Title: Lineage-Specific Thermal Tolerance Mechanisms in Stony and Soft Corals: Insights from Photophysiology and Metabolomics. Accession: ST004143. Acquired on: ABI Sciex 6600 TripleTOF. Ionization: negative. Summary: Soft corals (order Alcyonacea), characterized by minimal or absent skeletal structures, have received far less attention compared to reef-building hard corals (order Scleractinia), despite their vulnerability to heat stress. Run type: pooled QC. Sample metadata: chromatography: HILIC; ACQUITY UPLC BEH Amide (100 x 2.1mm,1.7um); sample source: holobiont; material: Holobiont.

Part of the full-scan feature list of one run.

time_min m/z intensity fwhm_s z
5.16 163.061 8.5e5 19 -
5.16 369.121 8.4e5 5 -
5.16 427.216 8.1e5 3 -
5.16 472.110 7.6e5 4 -
5.16 209.042 7.4e5 4 -
5.16 371.137 7.1e5 4 -
5.16 270.085 6.5e5 8 -
5.18 177.041 1.1e7 17 1
5.18 127.051 4.6e6 3 -
5.18 315.039 1.9e6 5 -
5.18 396.124 8.5e5 4 -
5.20 331.071 9.3e6 3 1
5.20 168.015 9.8e5 42 -
5.20 182.032 7.7e5 3 -
5.21 168.981 8.6e5 3 -
5.22 205.000 2.1e6 39 -
5.22 374.992 1.2e6 22 -
5.22 176.057 7.7e5 5 -
5.23 359.015 2.5e6 22 -
5.23 236.990 1.1e6 26 -
5.24 116.929 8.1e6 18 -
5.24 343.037 1.3e6 19 -
5.24 195.906 1.0e6 6 -
5.25 194.906 6.7e6 6 -
5.25 159.041 4.3e6 5 -
5.25 199.098 1.8e6 3 -
5.25 141.031 1.5e6 6 -
5.25 117.929 1.0e6 17 -
5.25 155.108 8.8e5 3 -
5.25 441.018 6.6e5 15 -
5.27 111.009 2.2e6 4 -
5.27 154.966 1.9e6 4 -
5.29 144.030 3.0e6 3 -
5.29 170.046 2.0e6 5 -
5.29 138.020 1.3e6 4 -
5.30 99.020 9.6e6 8 -
5.30 183.078 1.1e6 4 -
5.31 228.088 5.1e6 4 1
5.31 256.094 3.6e6 3 -
5.31 102.020 2.1e6 4 -
5.31 222.044 2.0e6 3 -
5.31 204.051 1.4e6 4 -
5.31 196.062 9.8e5 6 -
5.32 91.030 1.0e7 42 -
5.32 93.009 6.2e6 53 -
5.32 407.000 3.1e6 4 1
5.33 122.976 2.6e6 3 -
5.33 101.024 2.2e6 11 -
5.33 121.030 1.3e6 17 -
5.33 229.108 1.0e6 3 -
5.33 265.094 9.6e5 3 -
5.33 217.083 9.5e5 3 -
5.33 220.046 8.7e5 9 -
5.33 268.094 8.2e5 3 -
5.33 409.077 6.9e5 7 1
5.34 295.119 8.3e6 4 1
5.34 226.057 6.7e6 11 1
5.34 398.167 5.7e6 3 1
5.34 289.070 5.4e6 3 1
5.34 243.992 5.0e6 8 1
5.34 311.110 4.8e6 5 1
5.34 251.129 4.4e6 4 1
5.34 242.035 3.3e6 9 -
5.34 231.099 2.7e6 3 -
5.34 515.179 1.5e6 3 -
5.34 311.123 1.3e6 6 -
5.34 85.007 1.3e6 3 -
5.34 99.009 1.1e6 9 -
5.34 327.087 9.4e5 5 -
5.34 415.095 8.8e5 8 -
5.35 165.019 2.4e6 18 -
5.35 145.014 2.3e6 9 -
5.35 313.115 1.9e6 4 -
5.35 302.056 1.5e6 9 -
5.35 242.044 1.5e6 3 -
5.35 477.173 1.5e6 3 -
5.35 393.100 8.4e5 6 -
5.35 500.133 7.6e5 5 -
5.35 387.109 7.1e5 5 -
5.35 316.088 6.9e5 3 -
5.35 296.099 6.8e5 3 -
5.37 243.008 9.2e5 3 -
5.38 246.062 1.5e7 3 1
5.38 202.072 9.9e5 5 -
5.38 308.061 9.4e5 11 -
5.38 491.079 6.8e5 9 -
5.40 257.060 1.3e6 3 -
5.40 384.046 1.0e6 17 -
5.40 452.179 1.0e6 4 -
5.42 138.042 1.3e7 3 1
5.42 197.808 4.2e6 7 -
5.42 195.811 3.5e6 7 -
5.42 199.805 2.2e6 3 -
5.42 359.968 1.6e6 3 -
5.42 166.051 7.9e5 3 -
5.43 368.069 1.2e6 17 -
5.43 185.083 7.5e5 4 -
5.44 390.063 7.4e5 16 -
5.47 187.098 3.4e6 3 -
5.47 110.025 1.8e6 5 -
5.48 232.046 1.2e6 3 -
5.48 160.842 9.9e5 5 -
5.50 99.020 9.8e6 5 -
5.51 149.046 9.4e6 4 1
5.51 137.987 1.1e6 3 -
5.51 240.018 7.8e5 3 -
5.52 308.089 2.8e6 3 -
5.53 87.020 5.6e6 71 1
5.53 82.041 5.6e6 86 -
5.53 486.250 3.9e6 4 -
5.54 172.958 1.3e6 6 -
5.54 283.029 8.7e5 14 -
5.55 194.906 6.0e6 5 -
5.55 359.015 1.3e6 13 -
5.55 195.906 1.0e6 5 -
5.55 343.037 7.0e5 12 1
5.55 154.947 6.6e5 6 -
5.56 245.043 6.0e6 3 -
5.56 341.109 3.2e6 3 1
5.56 299.004 7.2e5 29 -
5.57 160.062 4.7e6 5 1
5.57 156.030 1.6e6 3 -
5.59 301.141 4.7e6 3 1
5.61 99.020 9.5e6 5 -
5.61 486.250 7.9e6 3 1
5.61 140.072 7.0e6 3 1
5.61 528.261 2.3e6 3 -
5.61 184.062 2.2e6 4 -
5.61 224.057 1.5e6 5 -
5.61 192.031 9.8e5 3 -
5.61 238.036 9.5e5 4 -
5.61 284.078 9.1e5 4 -
5.64 166.015 1.2e6 13 -
5.64 227.076 8.0e5 12 -
5.65 685.161 7.7e5 4 1
5.66 180.064 2.2e6 4 -
5.67 588.834 1.8e6 9 1
5.68 91.030 8.7e6 13 -
5.68 236.861 7.4e6 7 -
5.68 165.019 5.1e6 4 1
5.68 294.903 3.6e6 7 1
5.68 392.880 3.0e6 8 1
5.68 252.893 2.5e6 7 -
5.68 122.036 2.0e6 23 -
5.68 490.857 1.8e6 9 -
5.68 121.030 1.6e6 4 -
5.68 448.847 1.5e6 8 -
5.68 546.824 1.4e6 8 -
5.68 432.815 1.2e6 7 -
5.68 336.836 8.6e5 7 -
5.68 628.770 8.2e5 8 -
5.69 232.046 3.8e6 3 -
5.69 334.838 3.0e6 7 -
5.69 350.869 2.6e6 8 -
5.69 238.859 1.6e6 7 -
5.69 114.980 1.5e6 7 -
5.69 686.811 1.1e6 8 -
5.69 644.801 1.1e6 9 -
5.69 352.867 8.4e5 8 -
5.69 726.747 8.2e5 7 1
5.69 530.793 7.4e5 9 -
5.69 158.970 7.0e5 7 -
5.69 742.778 6.9e5 7 -
5.69 292.828 6.8e5 6 -
5.71 180.030 1.3e7 6 1
5.71 226.072 7.5e6 12 -
5.71 160.062 4.2e6 5 1
5.71 486.250 2.7e6 6 -
5.71 470.255 1.2e6 3 -
5.71 528.261 9.2e5 6 -
5.72 159.030 2.6e6 14 -
5.72 88.040 1.2e6 11 -
5.73 174.043 6.8e5 22 -
5.76 198.992 2.4e6 3 -
5.76 138.971 2.4e6 3 -
5.78 189.031 6.9e5 19 -
5.79 163.025 1.1e6 13 -
5.79 94.981 1.1e6 15 -
5.79 99.009 1.1e6 18 -
5.80 193.035 2.7e6 7 -
5.80 157.098 1.7e6 5 -
5.80 218.031 9.9e5 3 -
5.80 243.018 8.5e5 4 -
5.80 184.109 7.0e5 5 -
5.82 114.056 1.5e7 4 1
5.82 158.046 9.0e6 6 1
5.82 167.046 7.8e6 4 1
5.82 202.120 1.3e6 16 -
5.82 301.141 8.1e5 3 -
5.83 126.056 1.4e7 3 1
5.83 197.057 9.0e6 3 1
5.83 170.046 3.4e6 3 -
5.83 157.062 2.1e6 4 -
5.83 319.115 1.9e6 3 -
5.83 220.119 1.2e6 4 -
5.84 146.082 1.6e6 4 -
5.84 195.051 1.0e6 21 -
5.86 101.024 3.2e6 4 -
5.86 285.029 9.2e5 8 -
5.86 212.068 8.6e5 8 -
